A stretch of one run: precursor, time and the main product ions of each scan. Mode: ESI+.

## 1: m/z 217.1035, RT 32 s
92.9182 0.13
116.9728 0.16
117.0718 0.11
132.9046 0.12
147.0052 0.13
164.9137 0.11
176.9294 0.20
187.9218 0.13
195.1263 0.11
217.1023 1.00

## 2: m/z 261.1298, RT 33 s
119.0341 0.07
136.0596 0.11
148.0594 0.08
170.9164 0.07
196.1395 0.06
232.8678 0.04
242.8605 0.06
248.8845 0.04
249.8751 0.05
261.1289 1.00

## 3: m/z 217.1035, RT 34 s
99.9383 0.14
113.9624 0.13
118.9179 0.17
125.0694 0.13
133.9262 0.24
136.9289 0.13
152.9030 0.15
156.0040 0.22
170.9047 0.13
217.1032 1.00

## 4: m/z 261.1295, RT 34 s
136.0604 0.09
137.0569 0.07
148.0602 0.10
170.9121 0.20
171.9275 0.08
178.0688 0.07
180.9081 0.10
242.8683 0.07
250.8821 0.09
261.1288 1.00

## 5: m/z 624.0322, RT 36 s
393.9685 0.03
477.9874 0.04
540.0045 0.11
558.0147 0.03
622.0291 1.00

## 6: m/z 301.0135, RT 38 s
107.0591 0.11
108.0667 0.15
185.0807 0.36
186.0878 1.00
187.0908 0.11
204.0300 0.18
219.0423 0.08
221.0572 0.55
222.0603 0.09
223.0527 0.22

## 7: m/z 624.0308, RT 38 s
393.9688 0.03
477.9876 0.05
540.0045 0.10
558.0150 0.04
622.0289 1.00

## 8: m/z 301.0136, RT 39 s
107.0600 0.07
108.0666 0.23
169.0608 0.06
185.0807 0.44
186.0882 1.00
187.0913 0.15
204.0304 0.16
221.0568 0.52
222.0603 0.07
223.0548 0.13

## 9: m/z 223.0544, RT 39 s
107.0591 0.27
108.0673 0.45
109.0690 0.17
120.0786 0.27
149.0223 0.23
159.0775 0.15
185.0799 0.40
186.0882 1.00
187.0892 0.13
221.0556 0.24

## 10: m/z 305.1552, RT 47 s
108.0663 0.13
136.0615 0.08
185.0821 0.21
186.0879 0.36
187.0914 0.15
197.8903 0.07
223.0557 0.08
224.0523 0.08
268.8831 0.08
305.1559 1.00

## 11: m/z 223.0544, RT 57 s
107.0605 0.20
108.0662 0.73
141.9322 0.14
146.0683 0.17
149.0218 0.36
159.0745 0.16
185.0808 0.78
186.0867 1.00
187.0879 0.27
221.0580 0.21

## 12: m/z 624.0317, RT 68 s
393.9681 0.04
455.9845 0.03
475.9914 0.03
477.9876 0.05
540.0041 0.13
558.0150 0.04
622.0285 1.00

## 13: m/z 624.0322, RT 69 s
455.9852 0.03
475.9916 0.03
477.9869 0.05
540.0045 0.11
558.0138 0.04
622.0283 1.00

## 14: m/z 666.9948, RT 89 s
393.9642 0.03
475.9853 0.03
477.9929 0.04
539.9997 0.14
558.0156 0.05
602.0182 0.06
622.0265 1.00
623.0295 0.22
624.0322 0.06

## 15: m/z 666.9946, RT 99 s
477.9819 0.04
540.0023 0.13
558.0142 0.04
582.0196 0.03
602.0153 0.04
622.0259 1.00
623.0285 0.15
624.0286 0.04

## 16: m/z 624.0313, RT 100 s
393.9689 0.04
477.9881 0.05
540.0041 0.13
558.0147 0.04
622.0288 1.00

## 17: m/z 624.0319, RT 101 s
475.9908 0.03
477.9873 0.05
540.0042 0.11
558.0145 0.03
622.0287 1.00

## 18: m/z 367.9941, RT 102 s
145.0144 0.36
163.0284 0.31
189.0431 0.42
207.0523 0.37
233.0679 1.00
251.0757 0.33
277.0944 0.78
278.0906 0.21
319.1074 0.23
321.1176 0.78

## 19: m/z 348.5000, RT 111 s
142.0301 1.00
143.0126 0.78
151.0039 0.84
213.0668 0.94
220.9376 0.87
251.0751 0.86
279.8600 0.84
283.0954 0.90
288.8705 0.94
313.3524 0.91

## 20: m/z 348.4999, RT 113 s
120.0217 0.67
131.0844 0.78
131.9256 0.78
169.0181 0.73
187.0372 0.70
221.0853 0.77
241.7580 0.80
256.8977 0.68
280.8656 0.67
327.1611 1.00

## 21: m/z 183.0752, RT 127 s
97.9683 1.00
98.9605 0.15
100.9333 0.16
113.9649 0.10
114.9564 0.10
118.9407 0.23
126.9649 0.15
141.9565 0.14
159.9683 0.18
161.0673 0.17

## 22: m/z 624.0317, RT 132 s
393.9684 0.03
455.9837 0.03
475.9917 0.03
477.9877 0.06
540.0040 0.12
558.0139 0.05
622.0289 1.00

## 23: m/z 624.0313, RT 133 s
393.9691 0.03
477.9876 0.06
540.0039 0.12
558.0137 0.05
622.0292 1.00

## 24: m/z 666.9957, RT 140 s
393.9642 0.05
419.0081 0.04
456.7986 0.03
477.9814 0.05
513.7754 0.04
540.0062 0.12
621.9451 0.04
622.0262 1.00
622.1223 0.05
623.0275 0.15

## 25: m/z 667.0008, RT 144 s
136.0600 0.04
183.9482 0.03
393.9749 0.03
477.9831 0.07
540.0065 0.16
558.0148 0.06
622.0259 1.00
622.1025 0.05
622.4785 0.04
623.0254 0.10

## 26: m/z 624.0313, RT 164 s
393.9683 0.04
477.9873 0.05
540.0040 0.12
558.0143 0.03
622.0290 1.00

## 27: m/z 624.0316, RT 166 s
393.9680 0.04
475.9919 0.03
477.9871 0.05
540.0037 0.13
558.0145 0.05
622.0289 1.00

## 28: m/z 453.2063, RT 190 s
114.0757 0.10
129.0035 0.09
137.0639 0.11
162.0088 0.10
207.0743 0.10
246.9846 0.09
308.9030 0.11
323.2145 0.09
407.2911 0.12
453.2099 1.00

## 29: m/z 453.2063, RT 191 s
115.9624 0.10
184.9822 0.09
213.1365 0.09
242.1136 0.08
280.8889 0.08
313.2019 0.11
341.2368 0.09
343.8578 0.08
360.2466 0.08
453.2082 1.00

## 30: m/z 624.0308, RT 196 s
393.9686 0.03
455.9859 0.03
475.9906 0.03
477.9870 0.05
540.0045 0.14
558.0147 0.04
622.0286 1.00

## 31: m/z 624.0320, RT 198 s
477.9872 0.06
540.0043 0.12
558.0143 0.04
622.0291 1.00

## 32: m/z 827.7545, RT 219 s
102.0537 0.13
129.1015 1.00
183.1488 0.13
187.0708 0.10
213.0860 0.17
216.1338 0.10
226.1167 0.35
240.1324 0.20
244.1278 0.21
313.1842 0.10

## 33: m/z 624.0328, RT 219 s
129.1010 0.05
475.9910 0.03
477.9870 0.05
540.0042 0.13
558.0142 0.04
622.0289 1.00

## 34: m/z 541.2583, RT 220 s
127.1095 0.12
136.0742 0.24
173.1311 0.13
217.0516 0.11
321.1343 0.12
332.3844 0.12
376.7706 0.11
479.1623 0.11
507.7912 0.11
541.2590 1.00

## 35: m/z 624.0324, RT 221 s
393.9686 0.03
455.9838 0.04
477.9873 0.06
540.0042 0.12
558.0144 0.04
622.0284 1.00

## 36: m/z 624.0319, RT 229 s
393.9695 0.03
477.9872 0.05
540.0046 0.14
558.0145 0.05
622.0290 1.00

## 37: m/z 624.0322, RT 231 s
393.9675 0.04
455.9856 0.03
475.9917 0.03
477.9875 0.05
540.0040 0.12
558.0148 0.05
622.0290 1.00

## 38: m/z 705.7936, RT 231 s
102.0505 0.33
120.0780 0.25
129.1009 1.00
130.1036 0.27
197.1326 0.28
209.0876 0.34
226.1195 0.62
244.1239 0.32
569.2615 0.39
644.0189 0.35

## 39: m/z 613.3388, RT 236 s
113.0717 0.02
129.1019 0.06
158.9669 0.02
194.1308 0.02
207.1516 0.02
226.1207 0.03
306.1623 0.02
313.2189 0.02
585.2225 0.02
613.3398 1.00

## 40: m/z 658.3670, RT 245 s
240.1321 0.25
264.1295 0.27
270.1476 0.25
295.1924 0.26
327.9457 0.26
538.0120 0.30
548.4454 0.29
602.0198 0.33
646.8660 0.28
658.3649 1.00

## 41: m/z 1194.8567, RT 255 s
156.0761 0.68
356.1378 0.88
392.2253 0.51
420.2188 0.47
662.3515 0.47
910.4626 0.56
910.9555 0.90
912.4236 1.00
913.4241 0.50
1194.8425 0.62

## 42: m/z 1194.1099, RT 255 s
156.0748 0.72
356.1371 1.00
420.2224 0.46
606.3183 0.43
662.3502 0.42
910.4540 0.75
910.9565 0.64
912.4260 0.86
913.4248 0.48
1194.1030 0.72

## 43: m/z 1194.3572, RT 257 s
156.0751 0.60
356.1366 0.86
380.1467 0.60
420.2216 0.72
456.7110 0.72
910.4593 0.74
910.9633 0.84
912.4234 1.00
913.4312 0.55
1194.3529 0.76

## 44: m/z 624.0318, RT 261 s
393.9678 0.03
413.9749 0.03
475.9924 0.03
477.9886 0.05
540.0044 0.12
558.0140 0.05
622.0288 1.00

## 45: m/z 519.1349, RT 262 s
130.0465 0.12
145.0428 0.13
156.0978 0.13
182.8984 0.12
219.1037 0.12
274.2195 0.14
299.0828 0.18
309.0011 0.14
485.1414 0.34
519.1362 1.00

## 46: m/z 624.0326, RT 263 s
393.9685 0.04
455.9854 0.03
475.9903 0.04
477.9873 0.06
540.0045 0.14
558.0141 0.05
622.0287 1.00

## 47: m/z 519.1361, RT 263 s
134.0482 0.08
231.0918 0.08
253.0889 0.09
297.1457 0.08
346.0819 0.11
384.1202 0.09
485.1538 0.09
486.5446 0.10
502.1100 0.10
519.1341 1.00

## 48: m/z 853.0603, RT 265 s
104.0527 0.71
256.1274 0.47
292.0780 0.60
305.0953 1.00
402.2449 0.40
408.1115 0.43
431.1340 0.40
465.1261 0.97
485.2410 0.40
588.3094 0.43

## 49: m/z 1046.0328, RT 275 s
120.0788 0.28
129.1011 0.46
197.1277 0.27
199.1072 0.32
226.1144 0.32
315.2000 0.30
318.1627 1.00
420.2228 0.26
549.2667 0.26
550.2670 0.24

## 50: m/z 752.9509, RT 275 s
129.1010 1.00
136.0723 0.32
155.0804 0.58
199.1053 0.50
212.1423 0.29
226.1164 0.35
227.1014 0.57
230.1492 0.34
242.1187 0.32
339.2091 0.32

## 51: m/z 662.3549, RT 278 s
129.1011 1.00
136.0746 0.19
155.0822 0.27
169.1314 0.23
226.1179 0.40
227.1007 0.31
242.1797 0.21
329.2140 0.19
358.2050 0.20
602.0264 0.21

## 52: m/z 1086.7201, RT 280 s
120.0783 0.39
129.1017 1.00
136.0748 0.43
199.1056 0.58
226.1169 0.36
227.1011 0.51
230.1472 0.64
452.2096 0.32
483.2901 0.31
605.8447 0.37

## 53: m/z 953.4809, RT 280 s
129.1009 1.00
136.0751 0.30
198.1244 0.43
199.1056 0.66
226.1180 0.33
227.1007 0.72
230.1498 0.42
420.2261 0.32
541.8103 0.32
549.2916 0.31

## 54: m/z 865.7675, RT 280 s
120.0793 0.84
129.1020 1.00
136.0750 0.73
155.0782 0.36
197.1268 0.37
199.1058 0.60
226.1171 0.52
227.1015 0.76
230.1498 0.40
318.1443 0.43

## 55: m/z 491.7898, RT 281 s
133.0839 0.77
144.0768 1.00
166.0900 0.37
177.1103 0.47
217.1017 0.25
251.0769 0.32
313.2038 0.27
314.2061 0.25
391.1528 0.26
469.2451 0.31

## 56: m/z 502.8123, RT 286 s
102.0682 0.25
120.0850 0.13
124.0783 0.18
133.0847 1.00
134.0861 0.18
144.0760 0.15
146.0907 0.28
177.1121 0.51
188.0937 0.13
265.1612 0.14

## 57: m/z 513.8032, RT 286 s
117.0891 0.22
124.0810 0.31
133.0846 1.00
144.0788 0.80
166.0906 0.25
177.1110 0.55
218.0948 0.32
265.1612 0.25
365.1387 0.24
481.2800 0.25

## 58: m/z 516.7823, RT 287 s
89.0580 0.24
144.0774 0.25
144.1203 0.23
188.1046 0.25
196.0856 0.22
269.1347 0.24
298.6795 0.23
349.1903 0.28
393.7502 0.23
516.7826 1.00

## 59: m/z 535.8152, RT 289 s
102.0654 0.20
133.0845 1.00
134.0866 0.20
144.0760 0.67
166.0872 0.42
177.1113 0.73
196.0911 0.15
221.1361 0.16
240.1136 0.15
391.1888 0.19

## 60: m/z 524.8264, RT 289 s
102.0667 0.17
124.0781 0.36
133.0851 1.00
144.0756 0.19
146.0915 0.19
155.0957 0.22
166.0884 0.15
168.1026 0.17
177.1100 0.84
178.1116 0.17

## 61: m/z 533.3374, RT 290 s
102.0672 0.18
124.0792 0.19
133.0846 1.00
144.0769 0.44
166.0892 0.19
177.1103 0.49
221.1358 0.28
222.1368 0.16
277.0966 0.15
409.1831 0.15

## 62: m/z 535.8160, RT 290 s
86.0191 0.18
102.0648 0.19
133.0849 1.00
144.0744 0.40
164.1056 0.16
166.0886 0.36
177.1084 0.56
188.0976 0.23
215.0884 0.16
233.0693 0.24

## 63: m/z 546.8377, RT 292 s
102.0681 0.22
124.0781 0.24
129.0984 0.18
133.0844 1.00
134.0874 0.33
144.0762 0.34
166.0889 0.27
177.1103 0.39
221.1356 0.17
494.7299 0.15

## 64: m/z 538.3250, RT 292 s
102.0658 0.41
124.0778 0.31
133.0839 1.00
134.0852 0.14
155.0979 0.29
159.1036 0.12
168.1098 0.16
177.1116 0.75
221.1357 0.25
538.3221 0.13

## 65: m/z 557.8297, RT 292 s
102.0658 0.20
133.0844 1.00
144.0751 0.92
155.0959 0.26
166.0887 0.39
177.1104 0.89
188.1021 0.39
199.0889 0.21
210.1125 0.22
221.1379 0.42

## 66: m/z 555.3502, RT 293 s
102.0665 0.19
133.0849 1.00
144.0759 0.60
146.0925 0.16
155.0973 0.25
166.0886 0.34
177.1105 0.59
188.1010 0.33
221.1373 0.30
265.1623 0.12

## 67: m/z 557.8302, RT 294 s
102.0656 0.21
133.0851 1.00
144.0771 0.44
166.0883 0.11
175.0966 0.12
177.1113 0.40
188.1007 0.11
218.1033 0.10
221.1372 0.23
419.2199 0.11

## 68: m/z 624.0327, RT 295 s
393.9686 0.04
475.9927 0.04
477.9870 0.05
540.0048 0.13
558.0151 0.05
622.0291 1.00

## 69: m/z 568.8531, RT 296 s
102.0663 0.35
124.0791 0.28
131.0694 0.15
133.0851 1.00
144.0759 0.24
155.0989 0.32
166.0889 0.16
177.1102 0.75
188.1025 0.13
221.1362 0.18

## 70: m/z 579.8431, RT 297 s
102.0673 0.21
133.0846 1.00
144.0753 0.52
155.0963 0.16
166.0886 0.39
177.1102 0.86
178.1127 0.13
188.1009 0.23
210.1147 0.15
221.1386 0.19

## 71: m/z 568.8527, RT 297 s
102.0663 0.22
124.0787 0.23
133.0848 1.00
144.0759 0.23
146.0930 0.16
155.0990 0.18
166.0882 0.13
177.1103 0.71
199.1213 0.16
221.1363 0.14

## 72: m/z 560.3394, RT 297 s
102.0682 0.41
111.0698 0.14
115.0781 0.11
120.0763 0.11
124.0796 0.56
133.0853 1.00
134.0887 0.10
146.0919 0.28
155.0977 0.26
177.1098 0.49

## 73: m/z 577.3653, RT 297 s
102.0655 0.23
133.0852 1.00
144.0755 0.49
166.0886 0.20
177.1098 0.51
178.1142 0.10
188.1031 0.23
221.1392 0.18
231.0949 0.10
265.1613 0.13

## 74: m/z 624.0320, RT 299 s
393.9685 0.03
477.9875 0.05
540.0043 0.12
558.0131 0.04
622.0291 1.00

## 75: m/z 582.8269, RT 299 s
102.0663 0.39
111.0745 0.07
117.0905 0.08
124.0786 0.26
133.0848 1.00
134.0890 0.07
146.0945 0.18
155.0963 0.26
177.1102 0.43
221.1366 0.23

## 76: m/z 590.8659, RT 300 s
102.0667 0.14
124.0792 0.23
133.0850 1.00
134.0890 0.14
144.0760 0.24
155.0975 0.16
166.0877 0.17
177.1107 0.65
188.1001 0.10
221.1370 0.20

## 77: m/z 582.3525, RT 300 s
102.0655 0.30
111.0708 0.08
124.0798 0.27
133.0849 1.00
134.0890 0.14
146.0924 0.14
155.0979 0.16
177.1100 0.48
178.1153 0.10
221.1366 0.10

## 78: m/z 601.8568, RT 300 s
102.0668 0.10
124.0806 0.18
133.0848 1.00
144.0754 0.31
166.0874 0.35
177.1104 0.76
188.1013 0.20
221.1378 0.34
435.2171 0.11
569.3147 0.10

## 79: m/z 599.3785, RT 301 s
102.0670 0.24
124.0803 0.32
133.0849 1.00
144.0767 0.36
145.0788 0.13
146.0948 0.16
155.0986 0.14
166.0883 0.39
177.1113 0.87
221.1372 0.30

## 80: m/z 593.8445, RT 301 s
131.0661 0.11
133.0848 1.00
144.0744 0.33
155.0961 0.20
166.0882 0.28
175.0951 0.11
177.1104 0.50
188.1005 0.12
221.1373 0.22
265.1662 0.11

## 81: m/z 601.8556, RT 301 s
102.0661 0.35
124.0799 0.45
133.0854 1.00
144.0754 0.63
146.0914 0.44
155.0978 0.39
166.0898 0.25
175.0954 0.27
177.1113 0.90
222.1332 0.27

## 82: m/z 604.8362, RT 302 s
102.0671 0.25
124.0795 0.20
131.0681 0.06
133.0852 1.00
134.0888 0.06
146.0926 0.15
155.0956 0.19
177.1104 0.40
178.1135 0.06
221.1352 0.08

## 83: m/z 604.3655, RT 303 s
102.0668 0.53
111.0719 0.08
124.0794 0.47
133.0844 1.00
146.0928 0.26
155.0963 0.32
168.1076 0.10
175.0973 0.09
177.1111 0.55
221.1362 0.08

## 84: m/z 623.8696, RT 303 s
133.0849 0.04
477.9866 0.04
540.0047 0.11
558.0154 0.03
622.0290 1.00

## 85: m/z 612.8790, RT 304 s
102.0667 0.20
124.0791 0.17
133.0854 1.00
134.0882 0.15
144.0754 0.21
146.0923 0.20
155.0972 0.15
166.0892 0.29
177.1108 0.67
221.1354 0.17

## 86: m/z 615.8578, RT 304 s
102.0664 0.17
117.0890 0.13
133.0853 1.00
144.0749 0.41
166.0891 0.20
177.1115 0.52
188.1007 0.18
221.1359 0.27
243.1228 0.13
479.2427 0.13

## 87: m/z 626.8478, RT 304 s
133.0855 0.24
144.0772 0.12
166.0893 0.09
177.1131 0.15
623.0281 0.10
623.3354 0.08
623.8369 0.07
624.0341 0.44
625.0327 0.11
626.8471 1.00

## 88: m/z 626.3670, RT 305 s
102.0683 0.27
124.0810 0.22
133.0875 0.80
146.0962 0.14
155.1008 0.21
177.1142 0.52
540.0160 0.07
541.0199 0.10
623.0417 1.00
624.0449 0.44

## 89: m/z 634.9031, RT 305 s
102.0682 0.20
124.0815 0.21
131.0720 0.12
133.0871 1.00
134.0900 0.12
144.0793 0.19
155.0996 0.20
166.0911 0.19
177.1140 0.74
221.1404 0.23

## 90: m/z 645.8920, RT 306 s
124.0813 0.09
133.0873 1.00
144.0784 0.53
155.1017 0.10
166.0909 0.44
177.1136 0.87
188.1040 0.32
199.1271 0.11
210.1181 0.11
221.1407 0.21

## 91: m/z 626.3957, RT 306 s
102.0695 0.47
124.0824 0.41
133.0880 0.91
146.0970 0.23
155.1009 0.25
168.1115 0.08
177.1157 0.32
541.0169 0.13
623.0472 1.00
624.0489 0.34

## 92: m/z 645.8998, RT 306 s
133.0888 1.00
144.0792 0.61
146.0973 0.17
155.0998 0.15
166.0929 0.36
177.1156 0.84
188.1057 0.24
210.1199 0.19
221.1435 0.24
232.1332 0.11

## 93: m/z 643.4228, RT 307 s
133.0886 1.00
144.0798 0.80
166.0927 0.32
177.1159 0.68
188.1064 0.18
199.1301 0.13
210.1231 0.12
221.1425 0.18
232.1366 0.12
602.0384 0.13

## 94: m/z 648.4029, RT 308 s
102.0688 0.31
124.0823 0.20
133.0881 1.00
134.0914 0.18
146.0957 0.29
155.1010 0.23
168.1084 0.11
175.0991 0.12
177.1145 0.49
221.1431 0.13

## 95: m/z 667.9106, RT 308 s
102.0694 0.16
133.0877 1.00
144.0793 0.63
166.0922 0.63
177.1148 0.92
178.1190 0.22
188.1064 0.37
210.1209 0.15
221.1421 0.32
622.0436 0.50

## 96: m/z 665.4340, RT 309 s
102.0683 0.18
133.0878 1.00
134.0913 0.12
144.0793 0.53
155.1004 0.18
166.0914 0.34
177.1153 0.60
188.1051 0.20
221.1417 0.27
622.0414 0.28

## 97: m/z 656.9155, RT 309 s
102.0673 0.17
124.0824 0.20
133.0869 1.00
134.0903 0.12
144.0771 0.20
155.0997 0.18
166.0915 0.15
177.1127 0.80
199.1271 0.16
221.1410 0.13

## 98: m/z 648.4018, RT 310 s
102.0682 0.53
111.0722 0.14
124.0819 0.53
133.0876 1.00
146.0944 0.45
155.0986 0.29
168.1097 0.11
177.1137 0.57
201.1127 0.14
221.1381 0.13

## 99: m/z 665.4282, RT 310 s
102.0674 0.11
124.0814 0.10
133.0870 0.46
144.0780 0.32
155.0991 0.11
166.0922 0.17
177.1126 0.34
188.1040 0.16
221.1385 0.17
622.0362 1.00

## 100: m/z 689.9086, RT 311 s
124.0799 0.12
133.0844 1.00
144.0762 0.56
146.0938 0.12
166.0880 0.39
177.1107 0.83
188.1023 0.24
210.1136 0.15
221.1358 0.17
265.1626 0.10

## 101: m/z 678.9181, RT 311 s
102.0667 0.25
133.0850 1.00
134.0877 0.13
144.0755 0.27
155.0978 0.17
166.0888 0.14
177.1105 0.79
178.1144 0.14
199.1234 0.15
221.1371 0.28

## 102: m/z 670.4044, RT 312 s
102.0662 0.31
124.0798 0.30
133.0847 1.00
146.0919 0.22
155.0968 0.33
175.0955 0.11
177.1103 0.60
199.1246 0.12
221.1366 0.09
622.0248 0.12

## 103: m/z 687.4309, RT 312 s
133.0845 1.00
144.0755 0.41
155.0977 0.11
166.0889 0.30
177.1107 0.54
188.1020 0.10
199.1220 0.10
210.1125 0.11
221.1372 0.20
265.1628 0.10

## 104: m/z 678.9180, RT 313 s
102.0666 0.14
124.0795 0.15
133.0849 1.00
144.0748 0.20
146.0891 0.11
155.0957 0.08
166.0865 0.13
177.1097 0.48
199.1230 0.10
221.1358 0.17

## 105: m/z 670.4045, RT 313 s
102.0667 0.25
124.0810 0.23
133.0847 1.00
134.0869 0.10
146.0919 0.30
155.0970 0.17
177.1120 0.45
178.1174 0.11
622.0280 0.60
623.0298 0.18

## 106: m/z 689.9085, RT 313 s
102.0653 0.22
124.0774 0.23
133.0851 1.00
144.0743 0.37
146.0913 0.25
155.0977 0.29
166.0888 0.28
175.0953 0.18
177.1111 0.67
221.1374 0.35

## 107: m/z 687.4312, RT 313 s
102.0674 0.43
110.0706 0.25
124.0785 0.22
133.0849 1.00
144.0760 0.27
146.0928 0.42
166.0883 0.36
177.1106 0.44
221.1369 0.23
602.0159 0.28

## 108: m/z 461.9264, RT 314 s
102.0661 0.74
111.0715 0.09
124.0787 0.38
133.0847 1.00
134.0896 0.17
146.0928 0.18
155.0983 0.09
175.0968 0.11
177.1104 0.47
178.1146 0.09

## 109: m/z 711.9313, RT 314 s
102.0673 0.10
133.0864 1.00
144.0776 0.53
155.0990 0.12
166.0907 0.49
177.1130 0.70
188.1047 0.18
210.1177 0.09
221.1396 0.24
265.1646 0.09

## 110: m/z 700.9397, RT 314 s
102.0684 0.13
124.0815 0.15
133.0864 1.00
144.0775 0.17
146.0946 0.11
155.0994 0.19
166.0906 0.13
177.1129 0.53
221.1394 0.25
265.1650 0.12

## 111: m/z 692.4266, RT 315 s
102.0679 0.44
111.0744 0.12
120.0826 0.09
124.0814 0.33
133.0864 1.00
134.0888 0.16
146.0938 0.22
155.0992 0.38
177.1124 0.42
221.1384 0.19

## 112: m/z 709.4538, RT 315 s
102.0667 0.12
124.0815 0.14
129.1041 0.09
133.0860 1.00
144.0780 0.31
155.0991 0.12
166.0918 0.27
177.1127 0.65
188.1035 0.18
221.1388 0.23

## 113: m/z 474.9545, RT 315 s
102.0698 0.19
124.0822 0.19
133.0863 1.00
144.0774 0.28
155.0992 0.24
166.0919 0.21
174.0731 0.27
177.1128 0.68
178.1204 0.19
221.1377 0.37

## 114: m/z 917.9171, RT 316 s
129.1043 0.47
136.0778 0.23
166.0886 0.12
172.1176 0.33
212.1068 0.15
217.1408 1.00
218.1429 0.10
230.1173 0.11
245.1359 0.18
297.1974 0.10

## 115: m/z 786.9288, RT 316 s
120.0826 0.27
129.1043 0.70
136.0777 0.62
166.0887 0.34
172.1177 0.50
212.1064 0.29
217.1402 1.00
223.1106 0.18
226.1216 0.19
230.1172 0.18

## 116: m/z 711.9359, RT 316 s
102.0665 0.28
124.0823 0.35
129.1042 1.00
133.0880 0.95
136.0781 0.29
149.0754 0.29
177.1144 0.51
187.1454 0.48
197.1308 0.27
260.1106 0.81

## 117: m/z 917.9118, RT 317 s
129.1037 0.50
136.0769 0.25
172.1169 0.36
212.1055 0.15
217.1395 1.00
218.1416 0.11
227.1055 0.12
230.1159 0.11
245.1343 0.22
297.1947 0.13

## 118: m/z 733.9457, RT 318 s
120.0821 0.46
129.1034 0.83
133.0865 0.36
136.0766 0.73
166.0885 0.52
172.1167 0.51
177.1118 0.31
212.1049 0.31
217.1388 1.00
297.1950 0.22

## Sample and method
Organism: Homo sapiens
MS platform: maXis
Study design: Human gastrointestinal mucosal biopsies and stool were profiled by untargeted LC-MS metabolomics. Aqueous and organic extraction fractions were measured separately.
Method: aqueous extract, maXis
Material: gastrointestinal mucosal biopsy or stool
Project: Human dataset
